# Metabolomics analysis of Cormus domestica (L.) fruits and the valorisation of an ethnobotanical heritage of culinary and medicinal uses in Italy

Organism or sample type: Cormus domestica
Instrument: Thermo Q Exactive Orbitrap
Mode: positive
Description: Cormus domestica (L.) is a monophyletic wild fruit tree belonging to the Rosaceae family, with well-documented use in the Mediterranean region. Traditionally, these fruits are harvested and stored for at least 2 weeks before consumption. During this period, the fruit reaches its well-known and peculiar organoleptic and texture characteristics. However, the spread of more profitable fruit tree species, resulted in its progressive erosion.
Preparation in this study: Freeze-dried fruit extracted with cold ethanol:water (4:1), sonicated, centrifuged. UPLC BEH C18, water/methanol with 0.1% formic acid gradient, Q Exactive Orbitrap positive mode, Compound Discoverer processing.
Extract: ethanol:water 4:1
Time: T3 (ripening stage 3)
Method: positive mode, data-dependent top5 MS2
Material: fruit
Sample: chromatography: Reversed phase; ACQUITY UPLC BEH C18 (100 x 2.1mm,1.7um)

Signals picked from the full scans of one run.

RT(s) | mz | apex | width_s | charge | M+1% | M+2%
586 | 333.182 | 9.2e5 | 5 | - | - | -
586 | 379.179 | 8.5e5 | 3 | - | - | -
586 | 389.166 | 7.3e5 | 4 | - | - | -
586 | 349.222 | 7.2e5 | 5 | - | - | -
586 | 338.232 | 5.9e5 | 5 | - | - | -
587 | 478.282 | 3.3e6 | 3 | - | - | -
587 | 456.269 | 2.8e6 | 3 | 2 | 46 | -
587 | 475.805 | 2.7e6 | 3 | - | - | -
587 | 434.256 | 2.5e6 | 3 | - | - | -
587 | 453.791 | 2.3e6 | 3 | - | - | -
587 | 435.272 | 8.9e5 | 3 | - | - | -
588 | 522.308 | 3.5e6 | 3 | - | - | -
588 | 500.295 | 3.3e6 | 3 | - | - | -
588 | 544.321 | 3.0e6 | 3 | 2 | 62 | -
588 | 519.831 | 2.5e6 | 3 | - | - | -
588 | 541.844 | 2.2e6 | 3 | - | - | -
588 | 563.857 | 1.4e6 | 3 | - | - | -
588 | 479.299 | 9.4e5 | 2 | - | - | -
589 | 111.117 | 4.7e6 | 3 | - | - | -
589 | 304.248 | 4.3e6 | 3 | - | - | -
589 | 287.222 | 2.2e6 | 3 | - | - | -
589 | 307.261 | 8.3e5 | 6 | - | - | -
589 | 316.248 | 6.0e5 | 3 | - | - | -
589 | 367.282 | 4.9e5 | 5 | - | - | -
590 | 493.329 | 4.3e6 | 3 | 1 | 28 | -
590 | 313.235 | 3.1e6 | 6 | - | - | -
590 | 300.290 | 1.3e6 | 3 | - | - | -
590 | 209.190 | 7.0e5 | 5 | - | - | -
590 | 143.070 | 6.0e5 | 4 | - | - | -
590 | 231.047 | 5.0e5 | 199 | - | - | -
590 | 323.256 | 5.0e5 | 8 | - | - | -
590 | 341.206 | 3.9e6 | 4 | - | - | -
590 | 357.261 | 3.0e6 | 4 | - | - | -
590 | 335.219 | 2.5e6 | 3 | - | - | -
590 | 315.156 | 2.2e6 | 3 | - | - | -
590 | 393.261 | 1.8e6 | 9 | 1 | 26 | -
590 | 161.081 | 5.7e5 | 3 | - | - | -
590 | 463.339 | 5.4e5 | 5 | - | - | -
590 | 261.131 | 5.2e5 | 52 | - | - | -
591 | 331.188 | 1.1e6 | 4 | - | - | -
591 | 263.198 | 1.0e6 | 6 | - | - | -
591 | 283.225 | 8.6e5 | 9 | - | - | -
591 | 363.287 | 5.2e5 | 3 | - | - | -
591 | 453.336 | 4.8e5 | 6 | - | - | -
592 | 507.293 | 5.0e6 | 6 | 1 | 28 | -
592 | 302.305 | 4.1e6 | 3 | - | - | -
592 | 401.287 | 2.5e6 | 3 | - | - | -
592 | 320.256 | 2.5e6 | 3 | - | - | -
592 | 113.096 | 9.3e5 | 88 | - | - | -
592 | 365.303 | 6.0e5 | 4 | - | - | -
593 | 551.319 | 5.5e6 | 5 | 1 | 31 | -
593 | 419.240 | 3.9e6 | 6 | 1 | 21 | -
593 | 312.253 | 3.3e6 | 3 | - | - | -
593 | 395.277 | 2.6e6 | 5 | 1 | 24 | -
593 | 183.102 | 1.8e6 | 3 | - | - | -
593 | 375.214 | 1.6e6 | 3 | - | - | -
593 | 445.313 | 1.4e6 | 2 | - | - | -
593 | 226.159 | 1.3e6 | 4 | - | - | -
593 | 414.285 | 6.9e5 | 5 | - | - | -
593 | 347.219 | 6.4e5 | 6 | - | - | -
593 | 253.216 | 6.3e5 | 21 | - | - | -
593 | 103.131 | 5.6e5 | 144 | - | - | -
593 | 355.284 | 5.1e5 | 8 | - | - | -
594 | 403.232 | 5.9e6 | 3 | - | - | -
594 | 463.266 | 5.4e6 | 6 | 1 | 28 | -
594 | 595.345 | 5.3e6 | 4 | 1 | 31 | -
594 | 311.126 | 2.8e6 | 4 | - | - | -
594 | 323.198 | 9.1e5 | 4 | - | - | -
594 | 458.311 | 8.2e5 | 5 | - | - | -
594 | 299.258 | 5.1e5 | 3 | - | - | -
594 | 465.334 | 4.7e5 | 4 | - | - | -
594 | 639.371 | 4.6e6 | 5 | 1 | 39 | -
594 | 683.397 | 3.8e6 | 4 | 1 | 35 | -
594 | 121.065 | 2.3e6 | 5 | - | - | -
594 | 502.337 | 1.7e6 | 4 | - | - | -
594 | 339.252 | 1.2e6 | 5 | - | - | -
594 | 165.091 | 1.1e6 | 3 | - | - | -
594 | 199.130 | 5.0e5 | 69 | - | - | -
595 | 371.327 | 4.8e6 | 2 | - | - | -
595 | 393.309 | 3.4e6 | 2 | - | - | -
595 | 727.424 | 3.2e6 | 3 | 1 | 42 | -
595 | 397.219 | 3.0e6 | 3 | - | - | -
595 | 634.416 | 2.2e6 | 4 | 1 | 37 | -
595 | 771.450 | 2.1e6 | 4 | 1 | 41 | -
595 | 546.363 | 2.0e6 | 5 | 1 | 29 | -
595 | 590.389 | 2.0e6 | 5 | 1 | 39 | -
595 | 678.442 | 1.9e6 | 4 | - | - | -
595 | 722.468 | 1.6e6 | 3 | - | - | -
595 | 766.494 | 1.2e6 | 3 | - | - | -
595 | 104.107 | 1.0e6 | 4 | - | - | -
595 | 435.308 | 6.7e5 | 6 | - | - | -
596 | 472.363 | 4.7e6 | 2 | 1 | 27 | -
596 | 353.266 | 4.0e6 | 3 | - | - | -
596 | 441.246 | 2.8e6 | 3 | - | - | -
596 | 419.232 | 2.7e6 | 3 | - | - | -
596 | 458.347 | 2.3e6 | 3 | - | - | -
596 | 351.250 | 2.3e6 | 4 | - | - | -
596 | 291.193 | 2.0e6 | 3 | - | - | -
596 | 335.256 | 2.0e6 | 3 | - | - | -
596 | 141.958 | 1.9e6 | 7 | - | - | -
596 | 460.781 | 1.5e6 | 3 | - | - | -
596 | 815.476 | 1.4e6 | 3 | - | - | -
596 | 172.988 | 6.3e5 | 52 | - | - | -
596 | 143.034 | 5.5e5 | 9 | - | - | -
596 | 118.990 | 4.7e5 | 138 | - | - | -
597 | 509.287 | 4.8e6 | 2 | - | - | -
597 | 319.224 | 4.3e6 | 4 | - | - | -
597 | 279.232 | 3.3e6 | 3 | - | - | -
597 | 516.389 | 3.2e6 | 2 | - | - | -
597 | 281.048 | 6.5e5 | 23 | - | - | -
597 | 79.075 | 3.1e6 | 20 | - | - | -
597 | 511.339 | 1.3e6 | 4 | - | - | -
598 | 641.365 | 4.9e6 | 3 | 1 | 44 | -
598 | 107.049 | 4.4e6 | 2 | - | - | -
598 | 195.101 | 2.3e6 | 6 | - | - | -
598 | 604.441 | 1.8e6 | 3 | - | - | -
598 | 291.180 | 1.0e6 | 3 | - | - | -
599 | 387.221 | 4.1e6 | 3 | - | - | -
599 | 685.392 | 4.1e6 | 3 | 1 | 38 | -
599 | 74.379 | 4.1e6 | 3 | - | - | -
599 | 729.419 | 3.5e6 | 4 | - | - | -
599 | 74.377 | 3.3e6 | 3 | - | - | -
599 | 79.271 | 2.8e6 | 3 | - | - | -
599 | 79.269 | 2.6e6 | 3 | - | - | -
599 | 91.461 | 2.3e6 | 4 | - | - | -
599 | 73.828 | 2.2e6 | 3 | - | - | -
599 | 73.827 | 1.8e6 | 3 | - | - | -
599 | 78.720 | 1.6e6 | 3 | - | - | -
599 | 74.490 | 1.5e6 | 3 | - | - | -
599 | 421.216 | 1.3e6 | 4 | - | - | -
599 | 78.719 | 1.3e6 | 3 | - | - | -
599 | 74.489 | 1.3e6 | 3 | - | - | -
599 | 737.406 | 1.2e6 | 3 | - | - | -
600 | 445.278 | 5.5e6 | 3 | - | - | -
600 | 884.594 | 4.6e6 | 3 | - | - | -
600 | 823.541 | 4.2e6 | 3 | - | - | -
600 | 467.291 | 3.8e6 | 3 | - | - | -
600 | 423.265 | 3.7e6 | 3 | 2 | 41 | -
600 | 409.234 | 3.5e6 | 3 | - | - | -
600 | 407.288 | 3.2e6 | 4 | 2 | 43 | -
600 | 293.209 | 2.6e6 | 4 | - | - | -
600 | 773.444 | 2.5e6 | 4 | - | - | -
600 | 446.237 | 1.9e6 | 3 | - | - | -
600 | 431.248 | 1.8e6 | 3 | - | - | -
600 | 817.471 | 1.6e6 | 3 | - | - | -
600 | 424.223 | 1.4e6 | 3 | - | - | -
600 | 465.316 | 1.1e6 | 4 | - | - | -
600 | 443.229 | 1.1e6 | 3 | - | - | -
600 | 267.193 | 5.8e5 | 5 | - | - | -
600 | 451.314 | 5.4e6 | 3 | - | - | -
600 | 429.301 | 5.3e6 | 4 | 2 | 46 | -
600 | 522.309 | 4.2e6 | 3 | 2 | 56 | -
600 | 473.327 | 4.0e6 | 3 | - | - | -
600 | 519.831 | 3.3e6 | 3 | 2 | 54 | -
600 | 320.256 | 2.9e6 | 3 | - | - | -
600 | 544.321 | 1.5e6 | 3 | - | - | -
600 | 455.352 | 9.3e5 | 4 | - | - | -
601 | 322.271 | 2.2e6 | 5 | - | - | -
601 | 249.183 | 1.8e6 | 3 | - | - | -
601 | 373.162 | 1.3e6 | 5 | - | - | -
601 | 279.193 | 1.0e6 | 3 | - | - | -
601 | 481.365 | 8.3e5 | 5 | - | - | -
601 | 315.229 | 4.7e5 | 5 | - | - | -
602 | 319.224 | 3.1e6 | 7 | 1 | 17 | -
603 | 283.224 | 1.8e6 | 6 | - | - | -
603 | 331.261 | 1.1e6 | 2 | - | - | -
603 | 228.232 | 2.7e6 | 3 | - | - | -
603 | 337.235 | 1.3e6 | 6 | - | - | -
603 | 405.297 | 5.8e5 | 15 | - | - | -
604 | 274.214 | 1.9e6 | 11 | - | - | -
604 | 252.232 | 1.0e6 | 8 | - | - | -
605 | 391.318 | 3.8e6 | 3 | 1 | 26 | -
605 | 353.266 | 3.2e6 | 4 | 1 | 20 | -
605 | 104.107 | 2.3e6 | 3 | - | - | -
605 | 307.224 | 2.1e6 | 8 | - | - | -
605 | 141.958 | 1.5e6 | 5 | - | - | -
605 | 493.328 | 1.3e6 | 3 | - | - | -
606 | 262.214 | 1.7e6 | 3 | - | - | -
606 | 240.232 | 1.4e6 | 3 | - | - | -
606 | 162.992 | 1.0e6 | 15 | - | - | -
606 | 269.209 | 7.8e5 | 6 | - | - | -
606 | 311.219 | 6.4e5 | 7 | - | - | -
606 | 445.328 | 5.5e5 | 5 | - | - | -
606 | 367.282 | 5.1e5 | 4 | - | - | -
607 | 311.294 | 5.0e6 | 4 | 1 | 19 | -
607 | 483.381 | 4.5e6 | 3 | 1 | 34 | -
607 | 419.313 | 2.3e6 | 5 | 1 | 26 | -
607 | 328.321 | 6.7e5 | 3 | - | - | -
607 | 511.318 | 6.3e5 | 5 | - | - | -
607 | 118.982 | 4.8e5 | 102 | - | - | -
607 | 321.240 | 5.6e6 | 4 | 1 | 18 | -
607 | 313.274 | 2.0e6 | 3 | - | - | -
607 | 293.209 | 1.8e6 | 4 | - | - | -
607 | 299.258 | 1.4e6 | 4 | - | - | -
607 | 298.214 | 5.0e5 | 6 | - | - | -
608 | 141.958 | 1.5e6 | 12 | - | - | -
608 | 349.235 | 1.0e6 | 11 | - | - | -
609 | 312.362 | 4.8e6 | 3 | 1 | 21 | -
609 | 391.245 | 1.9e6 | 2 | - | - | -
609 | 227.125 | 1.4e6 | 183 | - | - | -
609 | 389.302 | 1.2e6 | 8 | 1 | 19 | -
610 | 309.241 | 2.2e6 | 7 | 1 | 18 | -
610 | 485.112 | 1.9e6 | 3 | 1 | 34 | -
610 | 589.341 | 1.0e6 | 3 | - | - | -
610 | 517.326 | 9.1e5 | 6 | - | - | -
610 | 305.210 | 8.8e5 | 3 | - | - | -
610 | 189.164 | 7.1e5 | 9 | - | - | -
610 | 465.355 | 5.9e5 | 7 | - | - | -
611 | 455.352 | 4.2e6 | 10 | 1 | 34 | -
611 | 437.341 | 3.1e6 | 3 | 1 | 33 | -
611 | 409.346 | 1.8e6 | 4 | 1 | 33 | -
611 | 140.068 | 1.5e6 | 19 | - | - | -
611 | 335.292 | 1.5e6 | 3 | - | - | -
611 | 355.152 | 1.0e6 | 4 | - | - | -
611 | 327.251 | 9.0e5 | 3 | - | - | -
611 | 490.389 | 7.0e5 | 8 | - | - | -
611 | 313.214 | 5.2e5 | 5 | - | - | -
612 | 235.205 | 9.9e5 | 5 | - | - | -
612 | 379.245 | 7.6e5 | 6 | - | - | -
612 | 253.214 | 6.1e5 | 13 | - | - | -
612 | 467.349 | 5.9e5 | 4 | - | - | -
612 | 323.256 | 5.6e6 | 4 | 1 | 22 | -
612 | 333.240 | 4.6e6 | 5 | 1 | 22 | -
612 | 283.263 | 2.2e6 | 4 | - | - | -
612 | 293.247 | 1.3e6 | 6 | - | - | -
612 | 363.251 | 7.3e5 | 9 | - | - | -
612 | 407.277 | 5.9e5 | 8 | - | - | -
613 | 369.384 | 2.5e6 | 3 | - | - | -
613 | 307.261 | 1.7e6 | 4 | - | - | -
613 | 421.329 | 7.2e5 | 10 | - | - | -
613 | 361.271 | 6.2e5 | 6 | - | - | -
613 | 425.109 | 5.6e5 | 11 | - | - | -
613 | 419.277 | 5.3e5 | 6 | - | - | -
613 | 207.099 | 4.7e5 | 16 | - | - | -
614 | 473.362 | 5.7e6 | 3 | 1 | 28 | -
614 | 205.158 | 6.5e5 | 5 | - | - | -
614 | 449.324 | 5.0e5 | 7 | - | - | -
615 | 316.204 | 3.3e6 | 6 | 1 | 28 | 13
615 | 407.313 | 3.0e6 | 6 | 1 | 25 | -
615 | 261.221 | 2.4e6 | 5 | - | - | -
615 | 337.235 | 2.1e6 | 4 | - | - | -
615 | 362.200 | 1.9e6 | 5 | - | - | -
615 | 262.214 | 1.7e6 | 5 | - | - | -
615 | 240.232 | 1.5e6 | 5 | - | - | -
615 | 551.355 | 6.0e5 | 4 | - | - | -
615 | 507.329 | 5.3e5 | 6 | - | - | -
615 | 463.303 | 4.9e5 | 9 | - | - | -
616 | 297.240 | 4.4e6 | 6 | 1 | 18 | -
616 | 341.305 | 1.2e6 | 2 | - | - | -
616 | 355.320 | 1.1e6 | 4 | - | - | -
616 | 323.294 | 6.8e5 | 3 | - | - | -
616 | 291.229 | 5.3e5 | 23 | - | - | -
616 | 293.209 | 2.7e6 | 3 | - | - | -
616 | 514.425 | 1.3e6 | 3 | - | - | -
616 | 493.309 | 1.1e6 | 6 | - | - | -
616 | 371.162 | 1.1e6 | 13 | - | - | -
616 | 343.284 | 9.3e5 | 8 | - | - | -
616 | 754.574 | 8.7e5 | 3 | - | - | -
616 | 309.277 | 6.0e5 | 7 | - | - | -
617 | 403.318 | 4.3e6 | 3 | 1 | 24 | -
617 | 145.049 | 3.1e6 | 18 | 1 | 10 | -
617 | 247.169 | 1.6e6 | 3 | - | - | -
617 | 207.174 | 1.2e6 | 6 | - | - | -
617 | 381.336 | 1.1e6 | 3 | - | - | -
617 | 263.198 | 8.0e5 | 5 | - | - | -
617 | 288.230 | 7.3e5 | 7 | - | - | -
617 | 151.096 | 7.1e5 | 5 | - | - | -
617 | 336.311 | 6.9e5 | 4 | - | - | -
617 | 203.179 | 5.3e5 | 8 | - | - | -
618 | 468.389 | 3.4e6 | 4 | 1 | 25 | -
618 | 424.363 | 2.9e6 | 4 | 1 | 26 | -
618 | 380.337 | 2.0e6 | 4 | - | - | -
618 | 257.190 | 1.7e6 | 4 | - | - | -
618 | 363.310 | 8.9e5 | 5 | - | - | -
618 | 195.123 | 8.0e5 | 5 | - | - | -
618 | 407.336 | 5.1e5 | 3 | - | - | -
619 | 517.371 | 4.3e6 | 6 | 1 | 34 | -
619 | 561.397 | 3.2e6 | 6 | 1 | 34 | -
619 | 512.415 | 2.7e6 | 5 | 1 | 28 | -
619 | 600.468 | 1.1e6 | 6 | - | - | -
619 | 467.349 | 1.0e6 | 4 | - | - | -
619 | 693.475 | 8.0e5 | 4 | - | - | -
619 | 402.258 | 7.3e5 | 6 | - | - | -
619 | 447.344 | 5.9e5 | 7 | - | - | -
619 | 451.362 | 5.1e5 | 3 | - | - | -
620 | 237.221 | 5.3e6 | 3 | - | - | -
620 | 292.204 | 5.3e6 | 3 | - | - | -
620 | 362.167 | 4.7e6 | 2 | - | - | -
620 | 299.305 | 4.2e6 | 2 | - | - | -
620 | 344.217 | 4.0e6 | 2 | - | - | -
620 | 556.442 | 2.1e6 | 6 | 1 | 29 | -
620 | 219.210 | 1.6e6 | 2 | - | - | -
620 | 649.449 | 1.5e6 | 6 | 1 | 33 | -
620 | 483.381 | 1.3e6 | 2 | - | - | -
620 | 323.219 | 1.1e6 | 10 | - | - | -
620 | 399.178 | 9.3e5 | 3 | - | - | -
620 | 644.494 | 7.5e5 | 5 | 1 | 54 | -
620 | 279.093 | 6.1e5 | 28 | - | - | -
620 | 688.520 | 5.6e5 | 4 | - | - | -
620 | 156.138 | 5.2e5 | 6 | - | - | -
620 | 424.272 | 4.7e5 | 3 | - | - | -
620 | 605.423 | 1.8e6 | 6 | 1 | 37 | -
620 | 349.307 | 7.9e5 | 4 | - | - | -
620 | 380.245 | 7.1e5 | 6 | - | - | -
620 | 437.324 | 6.1e5 | 5 | - | - | -
620 | 347.292 | 5.7e5 | 10 | - | - | -
621 | 329.245 | 1.9e6 | 4 | - | - | -
621 | 141.958 | 1.5e6 | 10 | - | - | -
622 | 313.177 | 2.9e6 | 3 | - | - | -
622 | 325.235 | 2.6e6 | 3 | - | - | -
622 | 277.214 | 2.0e6 | 3 | - | - | -
622 | 326.200 | 8.5e5 | 6 | - | - | -
622 | 291.195 | 5.6e5 | 6 | - | - | -
622 | 349.214 | 4.7e5 | 5 | - | - | -
623 | 253.214 | 3.5e6 | 3 | - | - | -
623 | 375.250 | 1.6e6 | 3 | - | - | -
624 | 493.329 | 1.9e6 | 3 | - | - | -
624 | 279.232 | 1.4e6 | 6 | - | - | -
624 | 433.328 | 8.9e5 | 4 | - | - | -
624 | 443.205 | 6.0e5 | 3 | - | - | -
624 | 275.258 | 2.4e6 | 2 | - | - | -
624 | 629.402 | 1.7e6 | 3 | 1 | 34 | -
624 | 377.302 | 1.5e6 | 2 | - | - | -
624 | 295.263 | 1.3e6 | 8 | 1 | 22 | -
624 | 477.355 | 5.4e5 | 10 | - | - | -
625 | 465.282 | 2.7e6 | 6 | 1 | 28 | -
625 | 424.363 | 1.0e6 | 3 | - | - | -
625 | 149.007 | 5.7e5 | 3 | - | - | -
627 | 357.203 | 3.8e6 | 3 | - | - | -
627 | 361.235 | 2.1e6 | 3 | - | - | -
627 | 305.245 | 1.2e6 | 23 | - | - | -
627 | 267.229 | 1.2e6 | 9 | - | - | -
627 | 335.221 | 9.4e5 | 4 | - | - | -
628 | 315.253 | 2.9e6 | 6 | - | - | -
628 | 505.386 | 6.1e5 | 27 | - | - | -
628 | 245.226 | 6.1e6 | 2 | - | - | -
628 | 388.182 | 4.4e6 | 2 | - | - | -
628 | 311.306 | 3.8e6 | 2 | - | - | -
628 | 348.238 | 3.4e6 | 2 | - | - | -
628 | 390.179 | 3.3e6 | 2 | - | - | -
628 | 339.337 | 2.8e6 | 2 | - | - | -
628 | 380.187 | 2.6e6 | 2 | - | - | -
628 | 75.560 | 1.9e6 | 2 | - | - | -
628 | 198.185 | 1.8e6 | 2 | - | - | -
628 | 432.203 | 1.7e6 | 2 | - | - | -
628 | 156.138 | 1.5e6 | 2 | - | - | -
628 | 210.185 | 1.3e6 | 3 | - | - | -
628 | 170.154 | 1.3e6 | 2 | - | - | -
628 | 438.220 | 1.1e6 | 2 | - | - | -
628 | 142.122 | 1.1e6 | 2 | - | - | -
628 | 431.349 | 1.0e6 | 4 | - | - | -
628 | 289.274 | 8.0e5 | 5 | - | - | -
628 | 83.085 | 7.1e5 | 5 | - | - | -
628 | 123.117 | 6.8e5 | 31 | - | - | -
628 | 217.143 | 5.3e5 | 41 | - | - | -
629 | 333.300 | 7.0e5 | 6 | - | - | -
629 | 107.070 | 6.6e5 | 17 | - | - | -
629 | 74.068 | 5.4e5 | 100 | - | - | -
630 | 394.352 | 4.5e6 | 5 | 1 | 21 | -
630 | 438.379 | 3.6e6 | 6 | 1 | 23 | -
630 | 145.049 | 3.3e6 | 18 | - | - | -
630 | 377.326 | 1.9e6 | 6 | - | - | -
630 | 614.484 | 1.9e6 | 6 | 1 | 29 | -
630 | 350.326 | 1.7e6 | 5 | - | - | -
630 | 151.096 | 1.6e6 | 4 | - | - | -
630 | 707.491 | 1.1e6 | 5 | - | - | -
630 | 421.352 | 1.1e6 | 6 | - | - | -
630 | 387.253 | 9.3e5 | 6 | 2 | 58 | -
630 | 409.267 | 8.4e5 | 5 | 2 | 55 | -
630 | 413.287 | 7.4e5 | 6 | - | - | -
630 | 422.384 | 7.4e5 | 4 | - | - | -
630 | 465.378 | 7.3e5 | 6 | - | - | -
630 | 365.240 | 6.8e5 | 5 | - | - | -
630 | 406.789 | 6.0e5 | 4 | - | - | -
630 | 431.279 | 5.4e5 | 6 | - | - | -
630 | 207.002 | 4.7e5 | 26 | - | - | -
631 | 575.412 | 4.9e6 | 6 | 1 | 31 | -
631 | 482.405 | 3.7e6 | 6 | 1 | 25 | -
631 | 526.431 | 3.6e6 | 6 | 1 | 33 | -
631 | 619.438 | 3.1e6 | 6 | 1 | 43 | -
631 | 433.365 | 3.0e6 | 4 | 1 | 31 | -
631 | 570.457 | 2.5e6 | 6 | 1 | 31 | -
631 | 277.214 | 2.4e6 | 3 | - | - | -
631 | 663.465 | 2.1e6 | 6 | 1 | 36 | -
631 | 326.246 | 1.5e6 | 8 | 1 | 25 | -
631 | 141.958 | 1.2e6 | 5 | - | - | -
631 | 195.123 | 1.1e6 | 6 | - | - | -
631 | 369.261 | 7.5e5 | 6 | - | - | -
631 | 378.357 | 5.3e5 | 5 | - | - | -
631 | 149.018 | 4.9e5 | 38 | - | - | -
632 | 373.307 | 5.8e5 | 3 | - | - | -
632 | 352.216 | 2.4e6 | 3 | - | - | -
632 | 297.279 | 2.3e6 | 3 | - | - | -
632 | 461.360 | 1.3e6 | 5 | 1 | 36 | -
632 | 658.510 | 1.1e6 | 6 | - | - | -
632 | 325.235 | 8.8e5 | 2 | - | - | -
632 | 702.536 | 6.7e5 | 5 | - | - | -
633 | 481.313 | 1.3e6 | 4 | - | - | -
633 | 405.203 | 6.8e5 | 6 | - | - | -
633 | 537.356 | 5.8e5 | 4 | - | - | -
